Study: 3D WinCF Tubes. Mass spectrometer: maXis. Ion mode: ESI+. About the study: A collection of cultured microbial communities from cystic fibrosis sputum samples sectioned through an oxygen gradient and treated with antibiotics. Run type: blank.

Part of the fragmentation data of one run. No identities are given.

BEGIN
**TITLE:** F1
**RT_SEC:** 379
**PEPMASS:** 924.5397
"m/z","rel_int"
"104.110","156"
"244.096","92"
"264.274","79"
"297.993","92"
"323.928","121"
"337.270","171"
"380.232","90"
"599.491","97"
"611.239","75"
"659.963","86"
"694.072","103"
"712.427","101"
"719.112","90"
"735.048","86"
"754.884","86"
"780.550","112"
"797.861","94"
"809.583","86"
"831.053","77"
"836.506","83"
"844.031","79"
"885.048","92"
"890.491","94"
"893.947","75"
"921.164","101"
"922.008","1000"
"922.154","88"
"923.014","198"
END

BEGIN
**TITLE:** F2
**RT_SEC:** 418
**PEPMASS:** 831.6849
"m/z","rel_int"
"81.066","92"
"104.112","140"
"175.031","105"
"184.071","1000"
"185.073","92"
"224.037","105"
"227.139","92"
"366.192","92"
"395.974","92"
"414.079","103"
"419.176","97"
"433.173","92"
"436.855","88"
"439.881","101"
"481.217","95"
"504.359","127"
"517.349","122"
"575.512","135"
"575.554","88"
"577.511","92"
"578.277","163"
"628.536","88"
"688.348","88"
"689.651","95"
"698.614","97"
"734.481","125"
"785.572","112"
"831.689","118"
END

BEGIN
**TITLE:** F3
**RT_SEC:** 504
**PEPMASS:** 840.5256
"m/z","rel_int"
"127.054","142"
"144.070","122"
"146.984","105"
"184.072","1000"
"245.131","120"
"273.124","110"
"321.286","127"
"389.388","112"
"441.246","116"
"473.179","118"
"496.371","105"
"542.484","138"
"563.576","114"
"577.515","184"
"578.521","212"
"579.529","184"
"580.535","144"
"599.502","147"
"602.513","109"
"655.737","114"
"697.470","156"
"723.477","252"
"724.494","122"
"781.589","127"
"782.573","204"
"783.561","243"
"838.628","203"
"840.528","350"
END

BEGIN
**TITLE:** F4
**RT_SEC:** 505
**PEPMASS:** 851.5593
"m/z","rel_int"
"81.066","131"
"127.061","114"
"137.061","135"
"155.008","110"
"165.160","120"
"184.071","1000"
"185.075","181"
"204.083","116"
"285.257","108"
"403.199","110"
"504.341","112"
"538.820","129"
"551.523","135"
"575.501","108"
"576.512","122"
"577.518","131"
"599.517","170"
"606.541","114"
"617.507","133"
"662.606","118"
"723.497","178"
"725.559","147"
"740.984","118"
"760.590","160"
"761.587","164"
"775.483","110"
"782.576","415"
"790.585","122"
END

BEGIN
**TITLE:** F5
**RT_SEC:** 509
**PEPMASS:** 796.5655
"m/z","rel_int"
"85.097","139"
"146.981","251"
"152.061","100"
"162.951","206"
"165.139","112"
"166.065","113"
"181.197","113"
"184.073","1000"
"185.077","93"
"247.239","91"
"341.328","122"
"349.251","93"
"448.182","101"
"469.265","91"
"603.532","110"
"613.474","91"
"613.511","93"
"653.547","156"
"659.584","161"
"669.495","101"
"723.486","151"
"734.571","96"
"737.469","165"
"738.487","132"
"739.471","141"
"782.554","110"
"784.585","139"
"793.520","96"
END

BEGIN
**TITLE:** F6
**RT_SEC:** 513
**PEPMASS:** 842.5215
"m/z","rel_int"
"127.050","65"
"165.012","91"
"178.119","72"
"183.993","70"
"184.073","1000"
"184.100","171"
"185.076","99"
"244.090","79"
"261.127","62"
"283.270","62"
"384.204","83"
"577.508","95"
"578.524","81"
"579.531","116"
"580.535","104"
"599.503","81"
"601.528","70"
"661.617","128"
"701.629","65"
"721.497","65"
"723.489","86"
"729.556","64"
"731.420","67"
"756.540","68"
"782.566","195"
"783.567","151"
"785.551","72"
"842.527","69"
END

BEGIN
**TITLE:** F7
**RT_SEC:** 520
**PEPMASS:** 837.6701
"m/z","rel_int"
"86.093","231"
"113.129","135"
"146.982","119"
"178.117","143"
"183.969","113"
"184.072","1000"
"184.095","113"
"191.118","111"
"235.993","127"
"262.052","119"
"283.014","109"
"291.132","123"
"339.292","129"
"377.226","115"
"412.783","117"
"525.371","151"
"577.527","445"
"579.539","137"
"602.581","119"
"611.559","137"
"642.972","109"
"656.560","129"
"697.585","109"
"723.490","109"
"779.634","109"
"782.559","262"
"834.595","185"
"837.670","163"
END

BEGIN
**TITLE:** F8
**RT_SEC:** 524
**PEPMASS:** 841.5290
"m/z","rel_int"
"86.091","67"
"95.081","61"
"115.022","73"
"121.098","82"
"124.082","61"
"127.142","77"
"137.130","61"
"141.913","61"
"146.979","127"
"155.175","75"
"164.009","61"
"184.072","1000"
"185.077","62"
"202.976","64"
"204.093","64"
"264.022","68"
"279.083","66"
"332.180","62"
"339.286","107"
"369.394","65"
"579.517","130"
"580.509","65"
"599.484","71"
"723.490","127"
"780.598","85"
"782.569","199"
"784.573","65"
"838.595","79"
END

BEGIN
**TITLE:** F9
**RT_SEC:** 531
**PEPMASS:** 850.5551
"m/z","rel_int"
"57.079","110"
"83.083","145"
"115.070","133"
"124.999","159"
"145.050","114"
"146.979","131"
"169.068","124"
"183.840","126"
"184.072","1000"
"185.074","120"
"258.135","155"
"319.159","112"
"353.309","112"
"504.388","147"
"557.364","126"
"567.220","112"
"577.517","375"
"592.566","118"
"604.534","122"
"661.613","151"
"663.601","149"
"670.615","120"
"723.488","226"
"760.582","192"
"782.561","269"
"789.482","149"
"789.615","116"
"846.608","112"
END

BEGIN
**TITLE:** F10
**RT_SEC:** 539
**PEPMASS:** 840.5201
"m/z","rel_int"
"98.980","133"
"104.104","123"
"127.001","115"
"146.975","123"
"184.072","1000"
"185.077","190"
"229.133","137"
"248.244","115"
"262.123","129"
"283.011","119"
"297.102","236"
"577.521","156"
"578.527","188"
"579.536","150"
"648.543","158"
"654.614","297"
"655.565","212"
"655.580","158"
"722.544","117"
"778.614","139"
"782.577","499"
"783.563","313"
"784.567","176"
"786.594","125"
"837.683","174"
"838.556","133"
"838.603","196"
"840.527","131"
END

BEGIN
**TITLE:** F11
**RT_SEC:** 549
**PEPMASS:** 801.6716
"m/z","rel_int"
"86.093","75"
"98.054","42"
"99.110","48"
"118.074","37"
"141.124","50"
"146.980","95"
"162.972","42"
"184.072","1000"
"185.073","128"
"185.098","42"
"264.269","67"
"282.163","49"
"308.288","40"
"375.721","39"
"525.369","40"
"538.265","39"
"599.506","78"
"605.546","58"
"621.478","141"
"621.538","47"
"622.488","74"
"659.607","53"
"661.609","60"
"661.940","50"
"740.477","38"
"746.472","40"
"784.588","38"
"785.595","53"
END

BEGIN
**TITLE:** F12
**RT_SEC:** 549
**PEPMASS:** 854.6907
"m/z","rel_int"
"146.978","146"
"164.009","141"
"184.073","1000"
"185.073","182"
"191.131","157"
"216.113","240"
"261.123","152"
"268.042","177"
"284.002","177"
"291.220","155"
"294.292","152"
"322.020","160"
"323.009","174"
"504.341","221"
"551.500","296"
"577.516","180"
"580.531","166"
"591.540","251"
"673.521","155"
"694.506","160"
"723.496","141"
"724.487","168"
"782.567","315"
"783.593","204"
"783.670","171"
"792.589","185"
"825.599","177"
"854.700","257"
END
